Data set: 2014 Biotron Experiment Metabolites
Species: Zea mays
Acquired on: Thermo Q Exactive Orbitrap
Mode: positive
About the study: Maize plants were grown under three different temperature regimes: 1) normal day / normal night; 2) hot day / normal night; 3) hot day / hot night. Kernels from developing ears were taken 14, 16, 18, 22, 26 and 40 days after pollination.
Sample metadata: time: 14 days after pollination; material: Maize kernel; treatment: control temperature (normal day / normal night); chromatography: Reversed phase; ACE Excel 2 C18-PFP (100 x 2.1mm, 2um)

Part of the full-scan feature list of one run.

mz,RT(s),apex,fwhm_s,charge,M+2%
102.0457,634,2.8e5,14,-,-
70.0132,634,2.8e5,4,-,-
102.0130,634,1.3e5,8,-,-
102.0564,634,1.0e5,9,-,-
73.5324,635,1.5e5,9,-,-
102.0120,635,1.2e5,4,-,-
89.5073,636,9.5e5,6,-,-
99.0560,637,7.0e5,9,-,-
91.0282,637,4.0e5,4,-,-
295.2265,638,1.0e5,5,-,-
205.6144,638,2.5e5,6,2,-
91.0282,639,4.1e5,3,-,-
136.0219,639,1.6e5,11,-,-
353.2301,639,1.3e5,6,-,-
226.1275,639,1.1e5,5,2,-
83.5176,640,1.3e5,3,-,-
89.5072,640,9.5e5,2,-,-
102.0232,640,2.7e5,7,-,-
102.0124,640,1.2e5,4,-,-
155.1069,640,9.7e4,9,-,-
123.5507,641,1.1e5,17,-,-
103.0344,641,1.0e5,29,-,-
244.1907,642,1.3e6,4,1,-
226.1800,642,4.9e5,4,1,-
82.0228,642,3.6e5,3,-,-
266.1725,642,3.1e5,4,1,-
102.0072,642,2.8e5,28,-,-
102.0605,642,1.4e5,2,-,-
121.0654,642,1.0e5,13,-,-
182.5992,642,1.4e5,4,2,-
99.0144,642,1.2e5,4,-,-
427.2669,642,2.8e5,5,1,-
111.5196,642,1.8e5,131,-,-
83.5176,642,1.3e5,2,-,-
102.0561,642,1.1e5,10,-,-
154.0135,643,1.9e5,170,-,-
73.5325,643,1.4e5,2,-,-
124.5440,643,4.8e5,231,-,-
91.0282,643,4.3e5,6,-,-
70.0132,644,2.5e5,1,-,-
83.5176,644,1.4e5,2,-,-
102.0125,644,1.1e5,11,-,-
73.5324,645,1.4e5,2,-,-
82.0229,646,3.5e5,4,-,-
102.0457,646,3.4e5,4,-,-
83.5176,646,1.1e5,5,-,-
123.5466,647,1.0e5,1,-,-
102.0081,647,2.3e5,11,-,-
70.0132,647,2.3e5,2,-,-
99.0560,647,7.1e5,5,-,-
102.0234,648,2.6e5,5,-,-
73.5325,648,1.4e5,5,-,-
70.0132,649,2.5e5,2,-,-
130.5221,649,1.1e5,117,-,-
123.5467,649,1.0e5,1,-,-
89.5073,650,9.5e5,7,-,-
82.0229,650,3.4e5,3,-,-
193.9738,650,4.8e5,230,-,-
123.0463,650,3.6e5,186,-,-
113.1079,650,1.1e5,251,-,-
236.1620,650,3.9e5,14,-,-
214.1803,650,3.7e5,15,-,-
102.0609,651,2.4e5,3,-,-
102.0065,651,2.2e5,5,-,-
83.5176,651,1.3e5,6,-,-
91.0282,651,3.9e5,2,-,-
89.5073,652,8.9e5,5,-,-
82.0228,652,3.4e5,5,-,-
73.5325,653,1.4e5,3,-,-
70.0132,654,2.4e5,6,-,-
223.6199,655,3.7e5,4,2,-
308.2218,655,1.0e5,5,1,-
326.2324,655,1.0e6,4,1,3
81.5184,655,4.0e5,4,-,-
131.5528,655,3.3e5,205,-,-
73.5324,655,1.4e5,3,-,-
207.0651,656,2.3e5,4,1,-
233.1624,656,1.1e5,3,-,-
91.0283,656,4.0e5,10,-,-
82.0228,656,3.9e5,1,-,-
239.0917,657,2.9e5,4,1,-
90.5074,658,1.4e5,4,-,-
83.5176,658,1.1e5,3,-,-
102.0615,659,2.8e5,3,-,-
70.0132,659,2.4e5,3,-,-
102.0561,659,1.0e5,8,-,-
70.0132,660,2.2e5,3,-,-
160.0705,660,1.3e5,4,-,-
81.5184,660,4.1e5,6,-,-
82.0229,661,3.2e5,5,-,-
89.5073,662,8.8e5,3,-,-
187.1266,662,1.1e5,7,-,-
91.0283,663,4.0e5,1,-,-
125.0964,663,1.1e5,9,-,-
89.5073,663,8.6e5,2,-,-
82.0229,664,3.2e5,12,-,-
110.5224,665,8.2e5,18,-,-
163.1121,665,3.5e5,5,1,-
295.2267,665,1.7e5,5,1,-
123.5508,665,1.3e5,58,-,-
89.5073,665,8.7e5,7,-,-
73.5324,666,1.2e5,4,-,-
305.2089,667,2.9e5,6,-,-
226.1801,667,1.1e5,5,-,-
248.1621,668,1.7e5,5,-,-
73.5324,668,1.3e5,4,-,-
70.0132,669,1.7e5,1,-,-
83.5176,669,1.3e5,8,-,-
261.1096,670,3.9e5,5,1,-
70.0132,670,2.0e5,5,-,-
123.0554,670,1.1e5,10,-,-
353.2303,671,3.1e5,5,1,-
226.1276,671,2.9e5,4,2,-
205.6146,671,1.0e5,4,2,-
313.2371,671,1.0e5,5,1,-
331.2483,671,5.2e5,5,1,-
90.5074,671,1.3e5,2,-,-
327.1412,671,1.1e5,5,-,-
91.0282,672,3.8e5,10,-,-
427.2670,672,3.3e5,5,1,-
73.5324,673,1.1e5,2,-,-
213.1850,673,1.1e5,4,-,-
177.1639,673,5.1e5,5,1,-
167.0962,673,1.7e5,4,-,-
195.1747,674,1.2e6,4,1,-
192.1387,674,1.3e5,5,-,-
334.2349,675,2.1e5,16,-,-
90.5073,675,1.3e5,3,-,-
163.1121,675,3.8e5,5,1,-
83.5176,677,1.1e5,4,-,-
123.0554,677,1.1e5,4,-,-
91.0283,678,3.1e5,30,-,-
102.0747,679,1.0e5,2,-,-
89.5073,679,7.5e5,6,-,-
82.0228,679,2.9e5,4,-,-
70.0132,679,2.1e5,11,-,-
123.0554,680,9.8e4,2,-,-
84.0582,681,1.1e5,124,-,-
73.5325,682,1.2e5,4,-,-
288.9219,684,1.2e5,182,-,-
215.1644,684,1.2e5,5,-,-
90.5074,684,1.4e5,2,-,-
110.5225,685,7.6e5,7,-,-
73.5325,685,1.6e5,5,-,-
352.2458,686,9.9e4,5,1,-
89.5073,687,6.9e5,2,-,-
83.5177,687,1.1e5,14,-,-
70.0133,687,1.8e5,2,-,-
140.0109,688,3.1e5,405,-,-
82.0229,688,2.9e5,6,-,-
260.1683,688,1.4e5,7,1,-
70.0133,688,1.8e5,3,-,-
110.5225,689,7.1e5,2,-,-
158.1543,689,3.1e5,5,1,-
250.1780,690,1.1e6,15,-,-
104.5326,691,1.2e5,39,-,-
228.1965,691,1.3e6,15,1,-
186.1859,691,4.7e5,8,1,-
130.5096,691,2.3e5,41,-,-
251.1815,691,1.6e5,14,-,-
73.5325,691,1.3e5,4,-,-
225.1964,692,1.7e5,5,1,-
70.0132,692,1.7e5,1,-,-
247.1789,692,1.6e5,5,-,-
82.0229,692,2.7e5,5,-,-
90.5075,693,1.3e5,8,-,-
73.5325,693,1.3e5,5,-,-
269.2116,693,1.1e5,15,1,-
110.5226,693,7.1e5,11,-,-
102.0611,693,1.5e5,3,-,-
130.0656,694,1.3e6,5,-,-
70.0133,694,1.7e5,3,-,-
131.0689,695,1.1e5,5,-,-
102.0072,695,2.2e5,2,-,-
102.0233,695,1.8e5,5,-,-
83.5177,696,9.8e4,10,-,-
82.0229,696,2.6e5,4,-,-
102.0624,696,1.9e5,2,-,-
279.0942,696,4.1e5,4,1,-
301.0755,697,1.9e5,5,1,-
70.0133,697,1.5e5,5,-,-
177.1642,697,1.2e5,6,1,-
113.0365,698,1.3e5,4,-,-
90.5076,698,1.3e5,3,-,-
73.5324,698,9.9e4,2,-,-
343.2964,699,3.2e5,5,1,-
365.2778,699,2.2e5,5,1,-
89.5074,699,6.7e5,3,-,-
102.0081,700,1.9e5,3,-,-
102.0565,700,1.1e5,14,-,-
102.0618,701,2.0e5,6,-,-
338.2676,701,2.0e5,5,1,-
192.5839,701,2.0e5,5,-,-
172.5721,701,1.5e5,5,-,-
205.1228,702,1.3e6,6,1,-
110.5226,702,6.5e5,6,-,-
131.0860,702,1.8e5,5,-,-
240.1961,703,1.8e5,5,1,-
73.5326,703,1.1e5,6,-,-
172.0706,703,7.2e5,6,-,-
262.1785,703,2.8e5,5,1,-
223.1335,703,7.1e5,6,1,-
177.0914,703,3.0e5,5,1,-
159.0808,704,1.8e5,6,-,-
109.1020,704,3.0e5,6,1,-
127.1123,704,4.1e5,6,1,-
91.0284,704,2.6e5,41,-,-
113.0363,704,1.5e5,12,-,-
89.5074,705,6.2e5,3,-,-
176.1396,705,1.0e5,190,-,-
82.0229,706,2.7e5,9,-,-
89.5073,707,6.0e5,3,-,-
331.2487,707,5.2e5,5,-,-
557.1667,707,2.7e5,4,1,-
70.0133,707,1.7e5,20,-,-
295.2270,707,1.2e5,6,-,-
73.5325,707,1.0e5,4,-,-
205.6147,707,1.7e5,5,2,-
451.1079,707,1.3e5,4,2,-
313.2375,707,1.2e5,5,1,-
885.2429,707,1.0e5,3,1,-
353.2307,707,3.6e5,6,1,-
102.0621,708,1.9e5,4,-,-
332.2517,708,1.2e5,5,-,-
307.1885,709,9.8e4,5,-,-
90.5074,710,1.1e5,3,-,-
110.5224,710,6.2e5,5,-,-
89.5074,710,5.7e5,5,-,-
659.4151,710,4.3e5,4,1,11
358.7062,710,1.1e5,4,2,-
102.0075,711,2.0e5,4,-,-
654.4602,711,1.2e5,4,1,-
102.0615,712,1.8e5,2,-,-
110.5224,713,6.3e5,4,-,-
82.0228,713,2.4e5,4,-,-
309.1309,715,1.3e5,5,-,-
113.0363,716,1.1e5,5,-,-
82.0229,716,2.3e5,2,-,-
167.0859,716,1.1e5,5,-,-
89.5074,716,6.1e5,8,-,-
73.5325,717,1.0e5,3,-,-
102.0082,717,1.5e5,2,-,-
110.5224,718,5.6e5,2,-,-
102.0625,718,1.5e5,2,-,-
350.2307,718,1.6e5,9,1,-
110.5224,719,5.7e5,2,-,-
274.2747,719,2.0e5,5,1,-
82.0229,719,1.9e5,4,-,-
226.9516,720,2.3e5,155,-,-
305.2092,720,1.1e5,31,1,-
102.0616,720,1.7e5,3,-,-
110.5223,720,5.6e5,2,-,-
269.2116,720,1.2e5,6,1,-
188.0621,721,1.0e5,5,-,-
102.0073,722,1.7e5,3,-,-
265.1050,722,1.2e5,5,-,-
70.0133,723,1.3e5,4,-,-
230.2481,723,1.0e5,5,1,-
110.5224,724,5.2e5,3,-,-
90.5075,724,1.2e5,6,-,-
89.5074,725,5.3e5,7,-,-
298.2743,726,1.4e5,4,1,18
338.2670,726,9.2e5,4,1,2
110.5223,726,5.0e5,4,-,-
316.2845,726,4.5e5,5,1,-
102.0074,726,1.6e5,4,-,-
113.0363,727,1.2e5,13,-,-
90.5074,728,1.2e5,4,-,-
451.1728,728,1.9e5,6,1,-
73.5325,728,1.1e5,17,-,-
102.0620,729,1.6e5,3,-,-
89.5073,730,4.9e5,10,-,-
102.0071,730,1.6e5,2,-,-
90.5074,730,1.1e5,3,-,-
83.0623,731,1.5e5,3,-,-
110.5223,731,5.3e5,4,-,-
70.0133,731,1.4e5,30,-,-
82.0228,731,1.8e5,3,-,-
172.1700,731,1.6e5,4,-,-
277.1802,733,2.9e5,5,1,-
295.2269,733,2.0e5,19,-,-
262.1443,733,1.3e5,4,-,-
335.2196,733,1.0e5,20,-,-
338.2673,735,5.4e5,5,1,-
269.2113,736,1.4e5,8,1,-
333.1676,737,1.6e5,4,-,-
90.5074,737,1.1e5,4,-,-
216.0966,737,1.4e5,4,2,-
311.1859,738,6.2e5,4,1,-
254.2117,738,1.2e5,5,1,-
110.5224,738,5.1e5,6,-,-
276.1934,738,1.6e5,5,1,-
102.0624,739,1.2e5,3,-,-
337.2355,739,1.8e5,10,1,-
82.0228,740,1.7e5,34,-,-
110.5224,741,5.0e5,6,-,-
89.5073,741,4.9e5,4,-,-
244.2639,741,1.4e5,12,1,-
90.5074,741,9.9e4,8,-,-
81.5180,742,2.4e5,2,-,-
336.2509,742,2.4e5,5,1,-
285.2041,742,1.0e5,4,-,-
113.0363,742,1.0e5,3,-,-
316.2846,743,4.1e5,6,1,-
353.2686,744,9.8e4,4,1,-
206.0966,745,1.5e5,10,-,-
318.1291,745,2.0e5,4,2,-
337.2738,746,4.9e5,4,1,-
597.3037,746,3.1e5,4,1,-
619.2876,746,2.8e5,4,1,-
579.2944,746,1.0e5,3,1,-
113.0363,747,1.0e5,5,-,-
110.5225,747,4.5e5,2,-,-
171.1381,748,1.6e5,9,-,-
90.5073,749,1.0e5,2,-,-
415.2121,749,1.6e5,4,1,-
437.1943,749,6.1e5,5,1,6
453.1677,749,1.1e5,4,1,-
102.0233,750,1.2e5,2,-,-
102.0078,750,1.3e5,6,-,-
129.1280,750,1.0e6,5,1,-
111.1175,750,2.8e5,4,1,-
189.6071,750,2.3e5,5,2,-
473.2659,750,1.0e5,5,-,-
269.2114,751,1.5e5,5,1,-
158.9646,751,1.2e5,111,-,-
110.5225,752,4.3e5,1,-,-
89.5073,752,4.0e5,3,-,-
223.0969,752,3.9e5,5,1,-
149.0236,752,1.1e5,5,-,-
288.2899,752,1.0e5,6,-,-
177.0549,752,4.8e5,5,1,-
110.5225,753,4.1e5,1,-,-
163.1331,753,1.2e5,6,-,-
336.2509,753,2.6e5,6,1,-
359.2410,754,5.8e5,5,1,-
297.2425,754,9.8e4,21,-,-
354.2856,754,1.1e6,5,1,3
110.5224,754,4.4e5,2,-,-
102.0614,754,1.2e5,2,-,-
84.0452,755,1.7e5,95,-,-
353.2686,755,1.3e5,4,-,-
244.2639,755,4.4e5,6,1,-
191.1435,755,1.0e5,5,-,-
89.5073,755,3.9e5,4,-,-
619.2873,756,1.9e5,4,1,-
318.1290,756,1.1e5,5,-,-
579.2947,756,2.1e5,4,1,-
597.3036,756,1.8e5,4,1,-
110.5225,756,4.1e5,2,-,-
102.0076,757,1.1e5,4,-,-
288.2535,758,3.2e5,4,1,-
110.5225,758,4.4e5,1,-,-
310.2357,758,1.1e5,5,1,-
113.0363,758,1.0e5,17,-,-
398.2420,759,2.1e5,5,1,-
362.3269,759,1.6e5,6,1,-
393.2869,759,1.5e5,4,1,-
304.2846,760,1.7e5,7,-,-
83.0808,760,1.0e5,9,-,-
89.5073,761,3.7e5,3,-,-
181.1178,761,1.3e5,7,2,-
90.5074,761,9.9e4,7,-,-
110.5225,761,4.6e5,3,-,-
102.0612,761,1.0e5,6,-,-
193.1229,762,1.5e5,5,-,-
476.2781,762,1.3e5,4,1,-
111.1175,762,8.2e5,5,1,-
189.6071,762,2.2e5,5,-,-
199.1695,763,1.2e6,5,1,-
217.1803,763,3.6e5,4,-,-
102.0070,763,1.1e5,6,-,-
110.5224,764,4.0e5,5,-,-
90.5266,764,1.8e6,13,-,-
94.5465,764,1.4e5,8,-,-
179.1071,764,2.6e5,5,1,-
371.3274,764,1.1e5,6,1,-
102.0616,764,1.0e5,6,-,-
334.2350,765,5.3e5,6,1,-
312.2536,765,1.6e5,5,-,-
102.0069,765,1.0e5,6,-,-
310.2588,766,1.1e5,5,-,-
311.1262,768,1.1e5,4,-,-
230.2480,769,2.1e5,9,-,-
94.5464,769,1.7e5,4,-,-
223.1696,769,1.2e5,35,-,-
332.2197,769,1.2e5,9,1,-
701.3739,770,1.2e5,5,1,-
359.1715,770,1.1e5,2,2,-
355.2841,770,2.5e5,4,1,-
83.0808,770,1.8e5,4,-,-
94.5465,771,1.2e5,10,-,-
518.3255,771,3.0e5,5,-,-
198.1855,771,1.8e5,6,-,-
227.0816,771,1.1e5,5,-,-
236.2225,772,7.3e5,5,1,-
446.2550,772,4.5e5,7,1,-
499.1656,772,2.2e5,6,1,-
276.5978,772,1.6e5,5,-,-
462.2497,772,1.1e5,6,-,-
